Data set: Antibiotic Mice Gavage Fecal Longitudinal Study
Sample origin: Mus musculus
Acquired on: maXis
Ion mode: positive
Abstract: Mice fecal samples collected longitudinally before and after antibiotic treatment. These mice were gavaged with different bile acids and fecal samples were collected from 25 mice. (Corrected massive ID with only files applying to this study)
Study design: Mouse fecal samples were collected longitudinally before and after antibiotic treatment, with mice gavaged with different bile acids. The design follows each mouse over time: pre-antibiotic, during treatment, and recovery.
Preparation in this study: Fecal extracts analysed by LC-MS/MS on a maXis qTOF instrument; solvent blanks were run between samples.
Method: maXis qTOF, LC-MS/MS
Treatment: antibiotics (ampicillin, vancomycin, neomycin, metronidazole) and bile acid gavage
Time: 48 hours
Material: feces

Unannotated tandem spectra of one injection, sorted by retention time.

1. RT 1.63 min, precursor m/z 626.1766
99.9947 544 | 103.0386 498 | 115.0837 498
125.9888 590 | 146.0588 666 | 149.9496 551
154.0667 544 | 188.0712 827 | 204.0898 452
205.0955 704 | 246.1409 582 | 248.0519 513
270.9260 896 | 320.0633 482 | 345.0779 567
350.9520 467 | 413.9880 490 | 414.9727 590
416.9906 620 | 455.9961 735 | 540.0016 834
541.0074 1837 | 548.2047 459 | 603.0231 559
622.0189 1087 | 622.9394 528 | 623.0302 10000
624.0289 3738

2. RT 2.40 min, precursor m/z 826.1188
99.0479 462 | 113.0202 326 | 126.0544 751
127.0439 480 | 138.0575 394 | 144.0735 321
167.0851 326 | 168.0582 674 | 173.0911 498
186.0816 598 | 188.0703 5762 | 189.0736 1285
204.0773 937 | 205.0465 312 | 205.0980 2101
206.0994 878 | 274.0919 484 | 276.0979 335
307.1335 376 | 327.1289 303 | 350.0706 335
366.1330 1050 | 367.1261 326 | 385.1623 317
622.0314 10000 | 622.9882 598 | 623.0365 1168
682.2108 349

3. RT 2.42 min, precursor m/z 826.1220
126.0574 327 | 136.0660 306 | 145.0478 267
146.0557 651 | 159.0926 302 | 168.0666 685
186.0784 315 | 188.0697 7480 | 189.0735 1030
190.0783 306 | 204.0858 698 | 205.0954 3337
240.1108 310 | 263.1048 284 | 274.0892 289
292.0999 276 | 341.1112 336 | 366.1327 310
382.1089 267 | 384.1232 302 | 406.1671 315
565.2172 267 | 621.8943 401 | 621.9435 293
622.0323 10000 | 623.0334 1047 | 624.0271 371
630.1818 289

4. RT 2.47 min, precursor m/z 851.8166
138.0544 2137 | 139.0564 594 | 141.0467 603
151.0419 804 | 168.0607 1461 | 186.0732 1388
197.0451 1296 | 204.0864 10000 | 210.0663 612
215.0547 703 | 229.1559 2932 | 256.0904 795
264.1047 676 | 274.0933 7954 | 275.0986 1479
276.0962 1014 | 292.0625 840 | 292.1034 7432
366.0639 603 | 366.0996 941 | 366.1388 6812
367.1382 2054 | 407.1384 1069 | 454.1524 612
528.1941 639 | 657.2173 639 | 657.2787 1370
672.1649 657

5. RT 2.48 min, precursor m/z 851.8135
121.0239 373 | 126.0546 475 | 138.0534 1118
145.0515 489 | 154.0508 368 | 163.0640 717
167.0330 1085 | 168.0644 1555 | 179.0292 913
186.0847 387 | 197.0447 941 | 204.0497 587
204.0853 6426 | 229.1534 2180 | 232.1749 387
256.0804 964 | 274.0909 10000 | 275.0974 815
292.1049 3777 | 293.1037 1193 | 366.0970 368
366.1392 5869 | 367.1418 988 | 368.1548 466
454.1619 452 | 528.1976 764 | 657.2260 1844
658.2360 396

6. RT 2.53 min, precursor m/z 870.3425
106.0502 893 | 138.0590 753 | 145.0459 1200
163.0627 8721 | 173.0911 3572 | 187.0841 832
204.0866 10000 | 205.0928 2040 | 274.1429 1471
325.1109 2881 | 347.0908 2224 | 366.1375 4106
454.2325 823 | 487.1685 1051 | 509.0933 709
509.1508 919 | 528.1873 1918 | 536.2500 788
690.2634 1068 | 704.3401 3564 | 705.3632 1051
706.3509 727 | 726.3291 3633 | 727.3364 2329
736.3314 806 | 778.3530 806 | 789.8201 1313
790.8411 928

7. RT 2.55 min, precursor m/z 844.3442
106.0489 475 | 126.0559 574 | 138.0538 614
145.0506 1311 | 163.0585 6323 | 168.0673 1142
173.0905 2191 | 174.0936 793 | 186.0791 1205
204.0860 10000 | 205.0888 1282 | 259.0830 398
274.1375 1982 | 295.1004 1122 | 325.1113 1215
329.1801 398 | 366.1379 3894 | 367.1488 395
454.2190 1003 | 454.7127 495 | 501.2755 793
528.1921 1295 | 532.2617 930 | 535.2499 471
690.2418 740 | 704.3475 5078 | 705.3536 2321
706.3525 641

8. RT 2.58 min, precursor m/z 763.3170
126.0549 313 | 138.0528 1035 | 145.0487 994
163.0598 3506 | 164.0634 392 | 168.0648 1603
173.0918 3191 | 174.0929 410 | 186.0758 1134
204.0861 10000 | 205.0886 1102 | 274.1391 1230
295.1018 820 | 324.1383 403 | 325.1107 441
329.1760 459 | 366.1381 2441 | 367.1452 597
431.2065 638 | 454.2192 598 | 454.7188 316
501.2685 1177 | 528.1992 518 | 532.2593 1625
704.3456 4038 | 705.3461 1582 | 706.3527 323
735.3347 353

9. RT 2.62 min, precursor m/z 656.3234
127.0379 537 | 145.0522 461 | 147.1150 315
187.1435 10000 | 188.1446 474 | 204.0867 334
211.1467 356 | 213.0990 436 | 213.1208 471
214.1205 258 | 215.0953 309 | 215.1378 3960
216.1412 499 | 220.0501 238 | 229.1486 1262
231.1703 277 | 239.1356 264 | 257.1515 537
265.1501 261 | 278.1225 267 | 307.1132 503
313.1725 359 | 324.1395 942 | 326.1523 318
331.1835 375 | 332.2202 935 | 412.2143 264
561.1675 258

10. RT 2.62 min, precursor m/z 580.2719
101.0744 521 | 116.0673 1100 | 127.0401 534
148.1098 553 | 155.0457 746 | 175.1263 946
181.0972 714 | 189.0889 521 | 190.0520 721
195.0804 740 | 197.1327 470 | 208.1044 740
213.1216 10000 | 214.1203 984 | 214.2176 508
216.0872 482 | 223.0911 650 | 239.1231 515
240.1001 1757 | 249.1234 515 | 252.0213 508
257.1237 1017 | 278.1179 727 | 279.0856 547
306.1070 727 | 319.1380 637 | 323.1804 643
336.1565 482

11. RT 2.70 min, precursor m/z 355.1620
87.1017 698 | 114.0539 698 | 126.0567 991
130.0680 655 | 133.0503 612 | 137.0641 905
140.0778 655 | 146.0600 784 | 147.0483 673
162.0556 853 | 162.0842 673 | 163.0537 1078
174.0858 1060 | 177.0612 724 | 180.1114 836
181.0503 10000 | 182.0324 629 | 182.0530 1250
183.0439 690 | 183.0620 888 | 188.0793 750
189.1073 621 | 197.0818 1224 | 203.0444 1052
218.0871 638 | 221.0567 2086 | 221.0888 974
296.1245 828

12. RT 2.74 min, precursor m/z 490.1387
103.0569 528 | 105.0689 865 | 110.0741 534
129.1412 534 | 133.0634 2947 | 136.0804 2118
144.0659 1154 | 146.0686 645 | 161.0592 10000
162.0616 2094 | 167.0879 632 | 171.0751 510
171.1148 718 | 173.0901 552 | 177.1031 473
193.0846 3530 | 194.0888 1074 | 197.0912 835
199.0705 1676 | 203.0687 522 | 212.0980 479
213.0706 528 | 230.1384 620 | 235.1425 528
241.0667 700 | 243.1097 510 | 257.1058 485
342.1893 473

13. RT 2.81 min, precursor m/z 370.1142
93.0496 557 | 106.0638 1193 | 109.0308 578
110.0666 933 | 114.0934 607 | 129.0686 665
142.0643 542 | 146.0599 586 | 147.0917 969
162.0555 10000 | 163.0576 1345 | 164.0675 955
171.0794 759 | 181.0883 716 | 186.0522 1410
192.0915 2559 | 196.0601 2603 | 197.1319 586
198.0593 550 | 208.0381 571 | 209.0917 557
214.1409 557 | 218.0647 1034 | 235.1499 615
236.1044 622 | 238.0969 709 | 242.1323 680
306.1652 716

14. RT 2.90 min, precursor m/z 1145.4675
116.0739 319 | 138.0581 338 | 177.0608 311
204.0851 851 | 215.1358 517 | 223.0995 300
233.1470 1470 | 234.1524 376 | 265.1178 520
366.1365 475 | 461.2277 403 | 479.2390 623
497.2613 10000 | 498.2661 2017 | 499.2161 433
499.2692 296 | 539.2728 718 | 541.2092 300
589.2391 349 | 641.3055 296 | 659.3090 1982
660.3149 721 | 706.3331 277 | 821.3647 1292
822.3701 839 | 983.4135 505 | 984.4202 505
1145.4729 1322

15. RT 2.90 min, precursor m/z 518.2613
110.0715 500 | 116.0698 422 | 124.0407 630
126.0537 649 | 130.0651 528 | 141.1028 431
144.0834 542 | 146.0600 1033 | 150.0561 533
181.0981 2466 | 182.0985 440 | 195.1131 1654
209.0926 6909 | 210.0949 723 | 213.1220 10000
214.1262 844 | 216.0978 496 | 225.0998 459
225.1255 417 | 229.1518 718 | 242.0705 519
250.0694 542 | 268.0789 486 | 271.1277 417
306.1428 1404 | 310.1738 5571 | 311.1821 1409
403.1589 412

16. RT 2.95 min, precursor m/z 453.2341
115.0512 1171 | 120.0527 1161 | 130.0891 1180
136.0739 1442 | 144.0791 1152 | 156.0791 1180
162.0553 1508 | 163.0433 1208 | 177.1014 3147
185.0965 1115 | 189.0810 1152 | 196.0761 1779
213.1236 1255 | 229.1295 1143 | 238.1522 1311
282.1467 1545 | 304.2004 3398 | 305.2071 1329
306.1830 1967 | 323.2189 1180 | 348.1892 7715
365.2164 2059 | 366.1992 2585 | 367.2292 1686
409.2343 2023 | 411.2230 3052 | 412.2191 1293
453.2369 10000

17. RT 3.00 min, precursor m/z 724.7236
83.0423 428 | 100.0762 4436 | 100.1139 434
101.0761 468 | 113.0551 397 | 118.0874 1519
119.0908 246 | 126.0395 303 | 126.0894 303
127.0368 572 | 127.0755 337 | 128.0778 236
144.1014 10000 | 145.0485 266 | 145.1076 498
163.0582 242 | 168.0670 394 | 173.0565 266
191.0535 306 | 222.0769 256 | 227.0885 327
229.1566 269 | 231.1176 246 | 232.1189 310
297.0887 249 | 298.0682 276 | 310.1731 327
632.2877 236

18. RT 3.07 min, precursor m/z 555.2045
110.0733 782 | 114.0543 651 | 130.0529 593
152.0655 703 | 183.1264 760 | 201.0563 834
201.0947 629 | 204.0810 944 | 213.1247 826
216.0874 10000 | 217.0807 1799 | 224.1391 666
230.1061 775 | 231.1549 812 | 240.0799 944
272.1158 1010 | 286.0726 688 | 300.1104 8237
301.1121 1895 | 311.0929 681 | 315.1115 607
319.1252 637 | 333.1334 819 | 361.1210 1361
375.1386 1667 | 393.1500 5181 | 394.1564 1163
398.1480 629

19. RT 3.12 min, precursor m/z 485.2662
110.0704 363 | 116.0729 377 | 120.0808 363
130.0671 446 | 134.0452 357 | 136.0766 898
139.0860 504 | 157.0942 1771 | 157.1338 864
167.0844 464 | 169.0988 400 | 169.1364 608
184.0743 515 | 185.0906 1031 | 185.1309 2085
195.0798 360 | 213.1260 786 | 215.1378 10000
216.1427 1400 | 227.1118 397 | 239.1121 510
240.1072 559 | 245.1097 343 | 267.1235 464
283.1390 562 | 284.1581 640 | 302.1660 977
303.1860 369

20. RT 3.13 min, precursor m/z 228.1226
72.9378 446 | 81.9629 362 | 91.0519 380
106.0644 428 | 115.0562 1730 | 125.1010 543
130.0650 362 | 142.0640 1085 | 148.0404 392
156.0387 350 | 168.0686 1495 | 172.0774 555
176.1161 434 | 182.0777 681 | 183.0914 10000
184.0930 2507

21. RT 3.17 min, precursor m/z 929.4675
96.0745 587 | 168.0725 862 | 177.0565 789
184.0695 569 | 190.0508 1074 | 199.0475 679
211.0570 724 | 213.1214 1697 | 226.1147 615
231.0999 706 | 263.1339 596 | 310.1756 1229
311.1527 724 | 332.0686 642 | 372.0979 642
380.1269 679 | 407.2299 10000 | 408.2367 2788
409.2372 615 | 427.1378 899 | 477.1516 633
487.2261 651 | 523.2521 743 | 524.2639 826
548.2775 826 | 640.2473 881 | 715.3784 2054
818.3901 615

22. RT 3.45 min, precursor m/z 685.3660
115.0277 631 | 116.0690 2185 | 120.0750 760
166.0588 1011 | 190.0461 963 | 191.0526 850
195.1083 1780 | 213.1230 7017 | 214.1274 1650
215.1378 1036 | 219.0992 1027 | 233.0818 760
241.1076 736 | 264.1044 833 | 268.0819 1246
279.1488 2201 | 310.1763 3892 | 311.1825 1440
334.0996 1036 | 340.1908 704 | 357.1268 753
376.2011 1489 | 407.2300 10000 | 408.2258 1076
493.2846 1149 | 522.2556 656 | 622.0287 1060
685.3594 777

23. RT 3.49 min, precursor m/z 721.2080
109.0187 809 | 146.0579 951 | 147.0500 828
151.0422 1003 | 162.0538 10000 | 163.0604 1500
172.0290 919 | 190.0024 854 | 190.0479 9775
193.0650 634 | 204.0655 731 | 207.0651 1508
208.0607 8667 | 209.0663 712 | 242.1072 705
262.0693 705 | 270.0754 1203 | 298.0690 1022
316.0773 2961 | 334.0895 4631 | 335.0997 744
336.1020 1080 | 352.0982 1656 | 353.1017 925
354.1233 621 | 479.1366 919 | 493.2795 796
494.2750 796

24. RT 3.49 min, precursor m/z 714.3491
72.0808 470 | 110.0967 374 | 116.0693 460
119.0480 401 | 129.1040 449 | 136.0747 390
155.0702 390 | 162.0548 1235 | 163.0577 497
178.0949 422 | 181.0277 422 | 207.0653 759
213.1158 706 | 228.0068 428 | 229.1528 379
239.1810 545 | 251.0905 374 | 265.0856 508
339.1632 379 | 345.1238 577 | 366.1555 406
490.2380 412 | 493.2037 818 | 493.2813 10000
494.2821 4319 | 495.2870 449 | 581.1869 449
627.2892 497

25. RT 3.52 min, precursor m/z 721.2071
106.0297 1271 | 116.0704 1688 | 146.0626 1377
162.0570 7051 | 163.0587 2891 | 187.1119 941
190.0516 10000 | 191.0536 1387 | 199.1186 825
207.0522 786 | 208.0607 7700 | 213.1283 1746
218.0833 912 | 221.0871 776 | 229.1600 1038
230.0760 844 | 260.0928 950 | 278.1143 766
279.1340 844 | 294.1387 815 | 301.1276 863
316.0798 2308 | 334.0963 2930 | 352.0968 2173
380.1458 1281 | 404.2207 902 | 432.2226 795
491.2207 825

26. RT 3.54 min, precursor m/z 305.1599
81.0460 782 | 83.0867 636 | 88.0265 627
93.0439 603 | 107.0519 848 | 112.0850 2029
112.1109 546 | 117.0148 538 | 117.0356 3569
120.0807 1230 | 130.0591 676 | 131.0429 750
133.0717 546 | 145.0288 10000 | 146.0316 1581
146.0563 570 | 149.0591 1410 | 158.0934 603
162.0539 766 | 175.0605 538 | 176.0105 627
177.0535 4988 | 178.0552 815 | 186.0766 595
215.0821 717 | 218.0157 546 | 249.0992 530
286.1154 546

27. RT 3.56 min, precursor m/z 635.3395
116.0716 3103 | 120.0814 2544 | 136.0804 824
147.0418 828 | 147.0770 806 | 162.0574 869
177.0576 752 | 184.0725 729 | 187.1429 1509
199.1432 5967 | 200.1497 1175 | 207.1103 716
215.1426 1207 | 227.1400 6523 | 228.1404 1891
263.0985 851 | 263.1370 10000 | 264.1428 752
265.1530 883 | 293.1493 1683 | 295.1675 2432
311.1590 684 | 313.1802 1135 | 323.1605 1296
331.1857 842 | 346.2098 1049 | 374.2096 1891
440.2263 856

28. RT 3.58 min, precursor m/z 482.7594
120.0830 1004 | 136.0722 1302 | 149.0638 911
156.0757 847 | 177.0531 8291 | 178.0561 1087
181.0882 1219 | 184.0708 1528 | 187.1424 10000
188.1436 1509 | 209.0814 2727 | 215.1381 5894
220.0952 4260 | 226.1187 1254 | 234.1077 1009
237.1202 1234 | 283.1074 901 | 290.1837 975
291.1637 1254 | 305.1850 872 | 308.1964 5454
309.2001 970 | 322.2075 2375 | 373.1851 1298
374.2007 994 | 396.1967 1180 | 425.2169 1312
426.2051 984

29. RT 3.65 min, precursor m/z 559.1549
109.0266 336 | 116.0740 221 | 144.0433 246
146.0604 511 | 162.0545 10000 | 163.0580 826
174.0509 374 | 177.0576 204 | 184.0726 239
190.0507 3433 | 191.0519 484 | 205.0714 204
208.0602 2159 | 221.1263 290 | 244.0982 210
251.1404 218 | 269.1490 643 | 316.0824 290
334.0997 242

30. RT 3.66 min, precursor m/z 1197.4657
162.0782 424 | 165.0484 447 | 208.0758 396
263.1407 567 | 298.1346 373 | 334.0912 384
359.1740 533 | 377.1884 739 | 405.2098 378
408.1749 424 | 415.2053 676 | 475.2029 424
477.2595 877 | 524.2278 407 | 525.2882 441
555.2750 877 | 556.2881 1478 | 559.1616 516
585.2876 1289 | 603.3101 825 | 612.3086 401
621.3186 2556 | 622.3103 1295 | 639.3231 10000
640.2834 573 | 640.3292 3203 | 640.3777 762
641.3384 842
